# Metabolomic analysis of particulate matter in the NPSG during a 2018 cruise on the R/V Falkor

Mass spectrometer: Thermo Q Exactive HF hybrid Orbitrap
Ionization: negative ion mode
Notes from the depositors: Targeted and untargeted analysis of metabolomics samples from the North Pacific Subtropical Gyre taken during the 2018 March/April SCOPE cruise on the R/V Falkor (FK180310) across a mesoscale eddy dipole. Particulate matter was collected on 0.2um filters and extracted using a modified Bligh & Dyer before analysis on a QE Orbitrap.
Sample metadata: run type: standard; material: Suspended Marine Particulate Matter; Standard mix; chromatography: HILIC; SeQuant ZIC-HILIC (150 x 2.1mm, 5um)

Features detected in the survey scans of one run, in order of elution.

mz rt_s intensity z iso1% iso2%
319.140 238 7.8e4 - - -
289.129 239 3.2e5 - - -
241.108 239 1.2e5 - - -
168.004 239 9.1e4 - - -
277.129 240 5.3e5 - - -
180.958 240 1.1e5 - - -
249.970 241 2.4e5 - - -
335.172 241 1.4e5 - - -
110.032 241 1.3e5 - - -
61.009 241 1.1e5 - - -
141.055 241 9.2e4 - - -
135.970 242 2.4e5 - - -
263.114 242 8.0e4 - - -
117.928 242 7.1e4 - - -
163.062 243 2.8e5 - - -
125.035 243 1.4e5 - - -
134.071 243 1.4e5 - - -
191.093 243 1.2e5 - - -
61.004 244 2.1e5 - - -
105.935 244 1.3e5 - - -
148.062 244 9.3e4 - - -
235.119 245 1.4e5 - - -
331.177 245 9.1e4 - - -
152.011 246 2.5e5 - - -
100.039 246 1.3e5 - - -
109.024 246 1.0e5 - - -
229.108 246 9.5e4 - - -
97.040 246 9.5e4 - - -
61.009 246 1.5e5 - - -
60.974 246 1.3e5 - - -
136.076 246 1.2e5 - - -
157.015 246 1.1e5 - - -
277.166 246 7.4e4 - - -
133.051 247 2.6e5 - - -
227.348 247 1.8e5 - - -
273.098 247 1.2e5 - - -
215.074 247 7.7e4 - - -
117.055 248 9.3e4 - - -
271.119 249 1.4e5 - - -
213.073 250 1.2e5 - - -
239.140 250 1.2e5 - - -
227.201 251 1.1e5 - - -
89.023 251 8.5e4 - - -
219.175 252 4.2e5 - - -
201.113 252 1.3e5 - - -
121.028 252 9.3e4 - - -
200.173 252 8.5e4 - - -
157.086 253 8.6e4 - - -
152.038 254 1.4e5 - - -
315.145 254 1.1e5 - - -
82.040 255 5.3e5 - - -
145.051 255 5.1e5 - - -
65.013 255 3.9e5 - - -
92.024 255 3.8e5 - - -
123.055 255 3.1e5 - - -
163.062 255 2.7e5 - - -
133.051 255 2.7e5 - - -
66.009 255 2.5e5 - - -
162.066 255 1.6e5 - - -
97.040 255 1.5e5 - - -
149.046 255 1.2e5 - - -
275.150 255 1.1e5 - - -
60.870 256 4.8e5 - - -
157.051 256 2.5e5 - - -
147.067 256 1.9e5 - - -
146.071 256 1.6e5 - - -
229.108 256 1.1e5 - - -
61.010 257 1.4e5 - - -
273.098 257 1.0e5 - - -
60.977 257 1.1e5 - - -
121.051 258 4.2e5 - - -
90.009 258 1.3e5 - - -
134.071 258 1.0e5 - - -
227.351 259 1.9e5 - - -
60.974 259 1.6e5 - - -
99.008 259 1.1e5 - - -
376.094 261 1.5e5 - - -
60.974 262 1.7e5 - - -
164.001 262 1.0e5 - - -
282.962 263 3.3e5 - - -
60.967 263 2.2e5 - - -
109.995 263 1.3e5 - - -
287.114 263 8.1e4 - - -
238.039 264 8.3e4 - - -
166.986 265 8.8e4 - - -
335.172 266 1.2e5 - - -
89.023 266 8.0e4 - - -
61.011 267 1.4e5 - - -
61.017 268 4.9e5 - - -
61.010 268 1.5e5 - - -
137.940 268 1.2e5 - - -
347.171 268 1.3e5 - - -
172.976 268 1.1e5 - - -
68.013 269 4.8e5 - - -
82.029 269 3.8e5 - - -
66.009 269 3.0e5 - - -
111.055 269 2.6e5 - - -
147.067 269 2.1e5 - - -
138.066 269 2.0e5 - - -
227.346 269 1.7e5 - - -
125.035 269 1.6e5 - - -
200.173 269 1.1e5 - - -
271.119 269 1.1e5 - - -
61.002 270 4.7e5 - - -
117.091 270 1.0e5 - - -
61.027 272 2.9e5 - - -
155.070 272 1.2e5 - - -
136.076 272 1.1e5 - - -
229.108 272 9.4e4 - - -
562.875 273 1.4e5 - - -
172.040 273 1.3e5 - - -
60.870 274 3.8e5 - - -
61.017 276 2.1e5 - - -
271.119 276 1.4e5 - - -
241.108 277 1.2e5 - - -
123.055 278 5.3e5 - - -
121.051 278 5.2e5 - - -
111.055 278 5.2e5 - - -
130.040 278 5.2e5 - - -
159.066 278 5.1e5 - - -
122.035 278 5.0e5 - - -
81.045 278 4.9e5 - - -
110.035 278 4.9e5 - - -
133.051 278 4.7e5 - - -
163.062 278 4.4e5 - - -
157.051 278 4.3e5 - - -
107.024 278 4.1e5 - - -
138.066 278 4.0e5 - - -
118.040 278 4.0e5 - - -
186.078 278 4.0e5 - - -
175.062 278 3.5e5 - - -
134.071 278 3.0e5 - - -
189.077 278 2.7e5 - - -
114.018 278 2.7e5 - - -
172.062 278 2.1e5 - - -
116.024 278 1.8e5 - - -
146.035 278 1.8e5 - - -
96.008 278 1.4e5 - - -
61.010 278 1.2e5 - - -
185.154 279 1.2e5 - - -
93.008 280 1.6e5 - - -
60.978 280 1.4e5 - - -
151.039 282 8.9e4 - - -
61.002 282 3.3e5 - - -
74.032 282 2.0e5 - - -
217.108 282 1.4e5 - - -
147.067 283 3.2e5 - - -
110.035 283 2.7e5 - - -
84.008 285 1.8e5 - - -
353.066 286 3.1e5 - - -
125.035 286 1.8e5 - - -
99.019 286 1.6e5 - - -
105.935 286 1.1e5 - - -
129.091 287 1.5e5 - - -
205.997 288 1.7e5 - - -
171.102 288 1.6e5 - - -
265.044 289 1.5e5 - - -
233.103 289 1.2e5 - - -
157.015 290 1.3e5 - - -
106.980 290 9.8e4 - - -
306.058 291 2.5e5 - - -
244.066 291 1.5e5 - - -
562.875 291 1.3e5 - - -
273.098 291 1.2e5 - - -
131.070 292 1.8e5 - - -
275.114 292 1.5e5 - - -
241.108 292 1.2e5 - - -
347.172 292 1.0e5 - - -
190.974 292 8.2e4 - - -
157.051 293 5.1e5 - - -
148.051 293 4.9e5 - - -
171.067 293 4.8e5 - - -
163.062 293 3.6e5 - - -
175.061 293 3.4e5 - - -
186.078 293 3.3e5 - - -
61.004 293 2.7e5 - - -
187.061 293 2.4e5 - - -
227.349 293 1.7e5 - - -
96.056 293 1.6e5 - - -
61.010 293 1.3e5 - - -
187.999 293 8.2e4 - - -
372.105 293 2.5e5 - - -
167.017 293 1.7e5 - - -
385.038 293 1.2e5 - - -
213.073 293 1.1e5 - - -
214.081 294 8.3e4 - - -
315.145 295 9.0e4 - - -
283.042 296 3.2e5 - - -
227.129 296 1.2e5 - - -
307.140 296 9.7e4 - - -
60.974 297 2.0e5 - - -
105.959 297 1.7e5 - - -
174.055 297 1.5e5 - - -
201.113 297 9.7e4 - - -
110.024 297 9.5e4 - - -
113.060 297 9.5e4 - - -
75.008 298 1.7e5 - - -
220.178 298 1.0e5 - - -
61.017 300 2.8e5 - - -
162.067 300 1.2e5 - - -
146.024 300 8.3e4 - - -
158.007 301 9.7e4 - - -
96.976 302 3.2e5 - - -
241.108 302 1.2e5 - - -
65.013 303 4.2e5 - - -
147.067 303 2.1e5 - - -
146.071 303 1.7e5 - - -
89.023 303 9.6e4 - - -
99.044 303 1.6e5 - - -
121.028 303 1.4e5 - - -
185.154 303 1.0e5 - - -
215.837 304 5.5e5 - - -
199.170 304 4.9e5 - - -
60.869 304 4.9e5 - - -
227.201 304 1.2e5 - - -
125.035 304 9.6e4 - - -
61.004 306 1.8e5 - - -
61.009 306 1.7e5 - - -
438.807 307 4.5e5 - - -
380.714 307 2.7e5 - - -
440.806 307 2.6e5 - - -
61.036 307 2.3e5 - - -
275.114 307 1.1e5 - - -
146.035 307 9.3e4 - - -
445.642 308 4.0e5 - - -
276.799 308 1.5e5 - - -
121.040 308 1.4e5 - - -
155.071 308 1.2e5 - - -
437.087 308 1.1e5 - - -
60.870 309 5.2e5 - - -
66.009 309 2.7e5 - - -
162.067 309 1.4e5 - - -
273.098 311 1.3e5 - - -
61.027 312 3.0e5 - - -
117.091 312 8.2e4 - - -
199.097 312 7.8e4 - - -
217.836 313 2.4e5 - - -
300.870 313 1.6e5 - - -
560.876 313 1.2e5 - - -
347.172 313 1.1e5 - - -
114.019 314 1.8e5 - - -
213.073 314 1.3e5 - - -
60.973 315 1.2e5 - - -
136.076 316 1.2e5 - - -
137.939 316 1.1e5 - - -
138.019 316 7.5e4 - - -
61.036 317 2.5e5 - - -
60.974 317 1.7e5 - - -
61.009 317 1.5e5 - - -
85.998 317 1.1e5 - - -
315.145 318 9.4e4 - - -
93.008 318 9.2e4 - - -
121.051 319 3.8e5 - - -
131.035 319 3.5e5 - - -
133.051 319 3.3e5 - - -
117.055 319 3.2e5 - - -
110.035 319 2.3e5 - - -
146.071 319 2.0e5 - - -
144.056 319 1.9e5 - - -
235.119 320 1.2e5 - - -
100.003 320 1.1e5 - - -
60.957 321 3.1e5 - - -
115.039 321 1.4e5 - - -
171.138 322 1.9e5 - - -
61.011 322 1.4e5 - - -
256.236 323 1.7e5 - - -
60.967 325 5.2e5 - - -
61.027 325 3.1e5 - - -
227.345 325 2.2e5 - - -
185.154 327 1.2e5 - - -
171.067 328 4.4e5 - - -
186.078 328 2.7e5 - - -
147.067 328 2.0e5 - - -
175.061 328 1.9e5 - - -
134.071 328 1.4e5 - - -
146.035 328 9.1e4 - - -
189.077 329 1.9e5 - - -
175.010 330 3.6e5 - - -
84.008 331 1.4e5 - - -
78.918 332 1.4e5 - - -
227.201 332 1.0e5 - - -
136.076 334 1.2e5 - - -
275.114 334 1.2e5 - - -
329.161 334 1.1e5 - - -
233.002 334 1.0e5 - - -
61.002 335 3.5e5 - - -
157.013 336 1.5e5 - - -
271.119 336 1.1e5 - - -
155.070 336 1.1e5 - - -
241.108 336 1.1e5 - - -
61.010 337 1.5e5 - - -
60.978 337 1.3e5 - - -
78.918 337 1.3e5 - - -
137.940 337 1.2e5 - - -
154.086 337 9.5e4 - - -
146.024 337 7.2e4 - - -
201.113 338 1.2e5 - - -
61.005 338 1.2e5 - - -
113.060 338 1.2e5 - - -
219.124 338 1.1e5 - - -
227.092 340 1.4e5 - - -
108.055 340 1.2e5 - - -
217.108 342 1.6e5 - - -
275.114 342 1.4e5 - - -
100.762 342 9.5e4 - - -
110.035 343 1.8e5 - - -
145.051 344 5.0e5 - - -
171.102 344 1.8e5 - - -
227.342 344 2.3e5 - - -
146.071 344 1.7e5 - - -
115.039 344 1.2e5 - - -
172.976 344 1.1e5 - - -
194.905 345 2.0e5 - - -
85.998 345 1.4e5 - - -
154.946 347 2.1e5 - - -
117.091 347 1.1e5 - - -
105.935 347 9.2e4 - - -
60.870 350 5.3e5 - - -
239.140 350 1.1e5 - - -
97.039 351 2.0e5 - - -
235.119 352 2.1e5 - - -
189.077 352 1.5e5 - - -
65.997 353 4.8e5 - - -
159.066 353 4.1e5 - - -
100.970 353 2.0e5 - - -
144.056 353 1.5e5 - - -
99.008 353 1.2e5 - - -
105.045 354 5.4e5 - - -
148.051 354 5.4e5 - - -
134.035 354 5.2e5 - - -
120.056 354 5.0e5 - - -
136.051 354 4.5e5 - - -
157.051 354 4.2e5 - - -
186.078 354 4.2e5 - - -
138.066 354 4.0e5 - - -
123.055 354 4.0e5 - - -
147.067 354 3.6e5 - - -
107.024 354 3.1e5 - - -
162.066 354 2.5e5 - - -
198.078 354 2.4e5 - - -
99.019 354 2.1e5 - - -
121.040 354 2.0e5 - - -
149.046 354 2.0e5 - - -
129.091 354 1.5e5 - - -
273.098 354 1.1e5 - - -
61.010 354 1.4e5 - - -
271.119 354 1.2e5 - - -
191.093 354 1.1e5 - - -
137.940 355 9.9e4 - - -
96.976 357 3.3e5 - - -
128.034 357 2.2e5 - - -
75.008 357 1.8e5 - - -
117.055 357 1.3e5 - - -
103.030 358 1.9e5 - - -
172.976 358 1.1e5 - - -
245.103 359 1.6e5 - - -
74.024 359 1.0e5 - - -
100.969 360 2.6e5 - - -
101.285 360 2.4e5 - - -
100.762 360 2.4e5 - - -
101.076 360 2.3e5 - - -
125.035 360 1.6e5 - - -
100.003 361 1.5e5 - - -
239.140 361 1.1e5 - - -
164.082 361 7.6e4 - - -
61.017 362 2.4e5 - - -
185.154 362 1.4e5 - - -
72.992 363 4.8e5 - - -
171.067 363 4.7e5 - - -
146.071 363 2.6e5 - - -
185.082 363 2.4e5 - - -
93.008 363 1.8e5 - - -
85.998 363 1.3e5 - - -
136.076 363 1.1e5 - - -
291.145 364 1.8e5 - - -
148.961 364 1.1e5 - - -
165.077 364 1.0e5 - - -
101.004 365 3.3e5 - - -
201.113 365 8.6e4 - - -
257.103 366 1.0e5 - - -
60.974 367 1.6e5 - - -
335.172 367 1.2e5 - - -
105.959 368 1.6e5 - - -
219.124 368 1.2e5 - - -
60.869 369 5.0e5 - - -
118.040 370 5.5e5 - - -
121.051 370 5.3e5 - - -
130.040 370 5.2e5 - - -
134.035 370 5.0e5 - - -
110.035 370 4.9e5 - - -
107.043 370 4.7e5 - - -
150.066 370 4.2e5 - - -
186.078 370 4.1e5 - - -
133.051 370 3.7e5 - - -
189.077 370 2.2e5 - - -
227.343 370 2.1e5 - - -
134.071 370 1.9e5 - - -
99.019 370 1.9e5 - - -
187.061 370 1.3e5 - - -
117.091 370 1.2e5 - - -
